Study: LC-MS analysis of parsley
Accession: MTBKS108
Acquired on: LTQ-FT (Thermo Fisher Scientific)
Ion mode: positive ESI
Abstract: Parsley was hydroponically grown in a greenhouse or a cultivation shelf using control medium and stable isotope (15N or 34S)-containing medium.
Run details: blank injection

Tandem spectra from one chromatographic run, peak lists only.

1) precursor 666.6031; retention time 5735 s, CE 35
>50%:
554.2651, 610.4551, 648.7338
15-50%:
609.6201, 647.7766
<15%:
275.1327, 284.1013, 336.6783, 367.4082, 498.3312, 553.0298, 599.6349, 606.2257, 620.4665, 622.2198, 634.6299, 637.9117, 649.6960

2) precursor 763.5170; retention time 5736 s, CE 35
>50%:
703.7581, 717.8820, 744.6173, 745.3558, 746.0760
15-50%:
290.1536, 477.6687, 483.5876, 497.1927, 508.5247, 535.6292, 563.7267, 619.2021, 664.8356, 701.5611, 704.6717, 728.8502, 746.8997

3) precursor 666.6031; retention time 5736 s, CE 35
>50%:
649.3284
<15%:
311.3155, 353.3818, 406.4648, 413.4031, 415.4797, 417.3637, 439.5230, 457.3412, 551.3168, 593.4074, 599.6452, 607.3929, 611.2565, 621.1753, 623.7612, 631.4255, 650.9025

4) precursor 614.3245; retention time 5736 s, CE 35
>50%:
595.6808, 596.5844
15-50%:
525.3513, 539.3917, 552.8982, 554.7279, 567.2952, 568.3171, 569.2601, 579.1723, 597.5336
<15%:
359.3728, 524.3836, 541.4593, 558.5585, 569.9397, 573.1630, 577.3903

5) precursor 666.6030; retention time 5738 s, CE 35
>50%:
554.3726, 610.3975, 648.8412
15-50%:
553.2928, 609.4671, 647.9981, 649.6722
<15%:
324.2946, 354.3022, 413.7019, 426.8251, 526.5141, 571.8322, 606.5327, 607.2540, 608.4962, 622.3237, 630.6776

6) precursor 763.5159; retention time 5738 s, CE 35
>50%:
744.9957
15-50%:
407.4646, 503.6602, 508.1087, 513.5287, 567.4655, 591.5280, 605.6422, 614.4213, 661.6722, 673.2641, 675.6240, 683.5727, 703.5557, 717.2592, 734.5734, 745.8312, 747.5389

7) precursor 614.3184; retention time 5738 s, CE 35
>50%:
595.7699
15-50%:
509.3569, 558.3771, 567.8983, 596.6724, 597.3535
<15%:
404.3798, 410.9012, 467.4463, 510.4550, 515.7436, 525.4839, 539.4680, 553.3876, 555.7471, 567.1871, 569.4193, 571.3932

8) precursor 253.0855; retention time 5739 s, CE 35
>50%:
150.9818
15-50%:
128.9535, 235.2593, 238.0666
<15%:
95.0068, 102.9708, 109.0718, 135.0026, 136.9666, 152.0489, 165.0526, 175.0194, 176.9953, 179.1205, 181.2121, 195.1470, 197.1842, 238.9376

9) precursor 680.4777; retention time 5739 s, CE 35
>50%:
661.6874, 662.6328
15-50%:
426.9597, 455.9584, 521.4890, 586.2017, 620.3699, 621.6956, 623.3015, 649.5123
<15%:
436.7492, 438.3259, 519.3242, 581.6065, 624.2755, 631.6514, 639.7302, 647.8466

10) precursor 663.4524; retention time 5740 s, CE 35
>50%:
607.3799, 608.3963
15-50%:
551.3148, 552.4075
<15%:
495.3758, 496.4236

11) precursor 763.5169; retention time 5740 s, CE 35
>50%:
537.1937, 664.5638, 703.6912, 717.4997, 744.9279, 745.7126
15-50%:
327.2315, 383.2795, 475.3620, 550.7535, 559.7011, 607.3741, 634.5656, 662.2777, 689.5446, 714.1268, 719.6411, 735.4902

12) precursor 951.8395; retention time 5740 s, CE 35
>50%:
935.8045
15-50%:
697.7278
<15%:
431.3806, 433.2385, 447.1476, 465.1273, 680.8051, 683.3840, 685.5605, 698.9232, 701.7736, 850.6929, 866.6353, 933.2910

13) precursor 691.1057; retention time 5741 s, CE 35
>50%:
672.6420, 673.6437
15-50%:
349.2881, 439.6863, 492.5899, 518.4839, 589.7958, 629.1428, 631.5626, 632.7814, 633.5370, 644.3218, 645.5305
<15%:
342.2671, 344.2237, 533.4106, 558.3698, 641.5835

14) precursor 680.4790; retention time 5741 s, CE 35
>50%:
661.5833, 662.6328
15-50%:
477.3433, 507.5804, 620.5130, 663.5716
<15%:
221.0531, 279.1199, 327.3941, 380.2720, 432.4112, 448.3832, 464.4668, 467.4491, 612.8644, 616.6829, 623.6766, 643.8195

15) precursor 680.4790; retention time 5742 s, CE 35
>50%:
663.6508
15-50%:
469.4764, 507.4869, 621.2909, 623.6506, 634.6420, 635.4815, 638.4971, 662.6683
<15%:
431.2675, 465.8765, 535.5911, 550.5249, 569.0709, 625.0664, 639.7359, 647.4656, 658.9694

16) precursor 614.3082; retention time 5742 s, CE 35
>50%:
568.3197, 595.5596, 596.3724, 597.3098
15-50%:
393.3073, 415.1837, 441.4867, 539.5172, 551.1263, 553.5136, 554.4973, 557.8524, 567.3768, 569.4998, 573.1811, 578.5246
<15%:
479.3591, 564.5364

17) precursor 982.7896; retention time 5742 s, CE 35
>50%:
964.1377
15-50%:
375.2414, 560.3335, 651.1897, 653.7974, 678.4402, 716.5637, 736.6993, 751.6924, 772.2258, 776.4684, 844.0974, 936.9359, 965.1636, 966.0515
<15%:
549.8396, 784.6261, 850.6279

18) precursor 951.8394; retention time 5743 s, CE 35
>50%:
935.9463
15-50%:
431.1180, 697.5714, 935.3130
<15%:
433.1585, 447.2495, 561.3401, 653.4827, 655.4526, 671.8277, 683.2299, 698.6160, 701.3287, 851.4725, 905.2626, 914.9552, 916.3481, 933.4622

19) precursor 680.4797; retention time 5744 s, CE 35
>50%:
662.4718
15-50%:
594.5080, 621.6618, 634.3471, 635.1998, 661.6835, 663.4674
<15%:
324.2975, 367.1568, 412.3012, 428.2044, 434.3826, 435.3013, 441.6764, 602.7784, 606.6738, 631.5598, 651.7328

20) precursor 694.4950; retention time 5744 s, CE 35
>50%:
663.3870
<15%:
607.4288

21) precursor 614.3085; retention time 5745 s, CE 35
>50%:
595.6207, 596.5523
15-50%:
265.1791, 365.0859, 395.4640, 399.2413, 407.2714, 411.2603, 429.2372, 539.7145, 553.5864, 555.4742, 567.6203, 573.2263, 577.3398, 581.4739, 582.4759, 597.2845

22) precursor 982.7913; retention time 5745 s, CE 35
>50%:
699.6191, 936.5127, 963.6694
15-50%:
391.2138, 564.0863, 609.3930, 611.2219, 657.8443, 712.7661, 796.7660, 801.7875, 828.3248, 871.7814, 883.7778, 924.8817, 938.8551, 964.7035, 965.6304

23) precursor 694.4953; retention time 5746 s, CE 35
>50%:
663.5181
<15%:
607.4610, 662.9030

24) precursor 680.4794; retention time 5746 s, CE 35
>50%:
663.2731
15-50%:
621.3415
<15%:
274.1593, 351.3912, 381.3854, 431.4189, 435.4315, 449.8578, 451.7083, 467.5245, 475.3295, 509.3530, 549.6485, 569.6878, 623.5870, 624.2961, 625.3641, 664.0831

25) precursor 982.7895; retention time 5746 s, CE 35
>50%:
924.1166, 936.1256, 964.2589, 965.4670
15-50%:
683.8486, 727.6798, 729.5920, 741.6108, 767.3130, 853.9708, 860.5214, 895.1107, 921.9536, 922.8630, 933.9358, 946.8811, 949.8071, 972.7783

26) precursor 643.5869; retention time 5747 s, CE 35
>50%:
625.4700
15-50%:
624.3779, 626.4370
<15%:
309.1140, 355.3943, 370.9497, 372.2090, 389.4798, 406.6946, 441.3818, 446.3494, 467.2378, 489.2272, 569.6956, 583.5726, 585.8903, 602.9885, 608.4913

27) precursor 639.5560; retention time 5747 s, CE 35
>50%:
389.3444, 622.5401
15-50%:
369.2213, 387.2008, 390.2643, 406.9870, 611.5330, 621.5269
<15%:
205.1178, 249.3086, 283.3449, 371.4041, 373.2506, 388.3848, 406.3563, 408.0643, 612.5167, 623.3259

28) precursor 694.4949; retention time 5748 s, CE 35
>50%:
663.3712
<15%:
607.3457

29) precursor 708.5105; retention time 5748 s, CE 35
>50%:
663.4023
<15%:
607.5087, 690.6603

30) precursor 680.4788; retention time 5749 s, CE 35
>50%:
663.7360
15-50%:
569.3112, 579.5394, 600.8812, 607.4318, 623.3905, 635.5441, 662.9819
<15%:
393.2521, 428.5003, 461.3816, 483.5664, 491.4235, 535.5068, 591.3804, 620.4108, 625.6043, 636.3981

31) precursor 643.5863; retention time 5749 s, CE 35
>50%:
625.0452, 625.6861
15-50%:
321.2736, 335.3672, 389.1613, 390.4073, 392.3087, 407.6815, 408.9543, 441.4685, 485.3498, 585.2892, 597.5588, 599.6439, 607.0022, 608.2775, 611.8262, 626.5370

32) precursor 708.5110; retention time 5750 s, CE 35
>50%:
663.3958
15-50%:
607.3552
<15%:
689.8007, 690.7051

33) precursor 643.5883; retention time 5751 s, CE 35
>50%:
625.5228
15-50%:
389.3795, 392.3399, 585.6929, 597.2803, 598.1443, 599.4666, 614.6442, 624.4698, 626.7054
<15%:
367.3323, 393.1419, 428.4453, 451.4052, 555.3448, 583.7827, 601.8730, 612.4339

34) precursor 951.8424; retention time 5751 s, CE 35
>50%:
935.8065, 936.8735
15-50%:
431.2117, 697.6151
<15%:
413.2786, 432.3681, 433.2687, 449.2808, 451.1788, 468.9434, 681.2256, 683.4332, 698.7076, 701.5447, 706.6904, 811.5098, 890.8454, 907.9705

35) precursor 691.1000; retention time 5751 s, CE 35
>50%:
672.2498, 673.0392
15-50%:
397.1538, 459.4766, 475.5692, 519.3865, 589.7609, 613.3882, 630.7087, 631.4850, 632.4463, 633.4835, 644.5558, 645.3898, 646.5967, 654.5616, 655.3695, 673.7447

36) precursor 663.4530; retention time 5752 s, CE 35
>50%:
551.3325, 607.3553
<15%:
495.4358

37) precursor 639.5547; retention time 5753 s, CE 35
>50%:
389.3992, 406.9028, 621.5358
15-50%:
369.3974, 371.2990, 387.2257, 388.7250, 611.5369, 620.8376
<15%:
204.9785, 219.0703, 233.1362, 249.1471, 275.0781, 553.5118, 565.4772, 593.2815, 607.6295

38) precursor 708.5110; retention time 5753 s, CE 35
>50%:
663.4639
<15%:
607.3461, 689.7361

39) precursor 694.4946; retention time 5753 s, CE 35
>50%:
663.4258, 664.4383
<15%:
607.3494, 608.4098, 676.6664, 677.5751

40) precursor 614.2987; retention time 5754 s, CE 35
>50%:
595.5359, 596.5590, 597.4776
15-50%:
237.0182, 333.3557, 389.4130, 397.4876, 453.4606, 481.3292, 509.5930, 541.4882, 553.3160, 554.1063, 567.4540, 568.2968, 568.9264, 577.3150, 586.5047

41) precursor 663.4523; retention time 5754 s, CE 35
>50%:
551.4057, 607.3867
<15%:
495.4298

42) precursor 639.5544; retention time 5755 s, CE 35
>50%:
389.4072, 407.1357, 621.5942
15-50%:
371.3242, 387.2910, 406.3287, 611.5987, 620.9106
<15%:
205.0640, 369.3107, 388.3384, 405.0448, 469.4742, 553.5057, 579.5253, 593.6059, 603.5612, 622.4227

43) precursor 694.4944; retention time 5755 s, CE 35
>50%:
663.4256, 664.4236
<15%:
607.1921, 608.3971, 677.6916

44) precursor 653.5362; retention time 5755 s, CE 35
>50%:
635.5713
<15%:
323.2136, 387.1262, 398.4510, 401.2079, 403.4341, 443.4213, 523.5211, 599.5128, 617.4615, 634.7676

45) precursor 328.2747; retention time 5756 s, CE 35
>50%:
309.3211, 310.2920
15-50%:
271.2831
<15%:
111.0168, 129.0634, 143.0656, 155.0465, 199.2203, 213.0935, 214.2136, 227.1360, 228.1700, 249.2546, 250.2908, 272.2206, 281.2482, 282.2584, 291.3311

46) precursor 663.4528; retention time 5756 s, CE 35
>50%:
607.3676
15-50%:
551.3131
<15%:
495.4516

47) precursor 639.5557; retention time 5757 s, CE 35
>50%:
389.3318, 621.5787
15-50%:
387.1542, 406.9474, 611.7051, 620.7336
<15%:
205.0278, 219.2460, 303.1584, 369.3319, 371.3522, 388.2189, 390.0895, 406.2012, 579.5941, 593.8710, 603.3221, 611.0970

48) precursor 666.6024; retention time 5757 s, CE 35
>50%:
649.6760
15-50%:
407.0809, 415.4713, 607.3578
<15%:
323.2639, 381.4551, 395.3846, 417.2584, 419.9086, 439.3046, 453.4247, 551.4575, 593.6038, 609.4425, 618.2238, 623.0720, 648.9791, 650.6299

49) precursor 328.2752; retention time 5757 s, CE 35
>50%:
310.3055
15-50%:
309.2304
<15%:
111.0870, 129.0108, 142.9999, 155.0984, 199.1589, 213.1517, 214.2072, 227.1169, 228.1537, 249.0975, 250.1570, 268.2534, 271.2004, 272.1705, 282.2548, 292.2482

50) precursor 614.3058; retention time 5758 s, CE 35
>50%:
595.4270, 596.5313, 597.5160
15-50%:
226.9670, 309.3448, 353.1353, 395.2997, 442.0870, 521.8184, 540.2720, 553.6505, 565.1737, 567.6425, 568.4676, 585.4587
<15%:
383.3894, 421.4027, 425.4440

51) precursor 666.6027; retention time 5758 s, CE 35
>50%:
610.2718, 648.6946
15-50%:
553.6174, 554.4255, 608.9331, 647.8975, 649.6303
<15%:
374.2659, 385.2327, 398.6617, 441.5352, 552.4171, 591.9479, 594.0029, 620.4425, 622.4550, 630.3328, 633.5620

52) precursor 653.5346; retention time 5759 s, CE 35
>50%:
635.6873
15-50%:
635.0318
<15%:
265.2255, 383.0656, 385.2100, 387.4714, 401.3776, 403.2736, 437.3636, 439.4698, 447.0833, 453.4572, 495.3494, 595.2455, 599.5945, 607.0260, 611.9265, 636.5184

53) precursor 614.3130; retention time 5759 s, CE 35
>50%:
596.4584, 597.4218
15-50%:
509.4722, 553.2529, 555.3922, 558.3483, 567.9228, 568.8123, 573.1358, 579.1031, 595.3821
<15%:
277.1959, 283.2283, 338.2803, 497.5257, 539.4156, 570.4441, 585.6151

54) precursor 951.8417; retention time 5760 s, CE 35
>50%:
935.7995
15-50%:
697.6296
<15%:
375.3742, 431.2730, 433.1561, 449.2526, 501.3785, 609.4092, 655.2379, 683.1256, 696.9539, 698.7122, 701.6018, 892.4694, 901.2787, 933.1133, 933.8179, 934.4973

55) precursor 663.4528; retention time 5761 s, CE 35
>50%:
607.3965, 608.4520
15-50%:
551.3121, 552.3747
<15%:
495.3169, 496.4039, 646.6904

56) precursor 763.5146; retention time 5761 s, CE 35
>50%:
513.9579, 745.5898, 746.5204
15-50%:
277.2358, 419.6603, 461.5197, 509.4694, 566.5740, 608.6021, 663.3013, 674.6777, 675.7903, 680.6638, 689.0231, 700.8308, 702.7938, 704.9119, 716.9907

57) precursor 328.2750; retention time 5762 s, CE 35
>50%:
309.2883, 310.2674
<15%:
97.0904, 111.0746, 128.9485, 142.9212, 155.0081, 213.2032, 214.1416, 227.0526, 228.0491, 249.2571, 250.3053, 271.1994, 272.2738, 281.2593, 282.3371, 291.3368

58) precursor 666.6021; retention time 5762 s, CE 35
>50%:
649.4818
15-50%:
621.2780, 650.6630
<15%:
311.3447, 393.7963, 439.3674, 465.2691, 481.5164, 498.9234, 549.4118, 553.8241, 554.5610, 595.5145, 608.6816, 609.7124, 623.6392, 631.5895, 639.7680

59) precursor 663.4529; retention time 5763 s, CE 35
>50%:
607.3664, 608.3877
15-50%:
551.3386, 552.3406
<15%:
495.4053, 496.5105, 646.7809

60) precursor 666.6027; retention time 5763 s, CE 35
>50%:
610.4086, 648.6627
15-50%:
553.3762, 554.5204, 609.3199, 650.0593
<15%:
350.0239, 485.1762, 492.6708, 587.8067, 605.4220, 606.5754, 620.2420, 621.0977, 630.5457, 636.6541, 648.0565, 649.3671
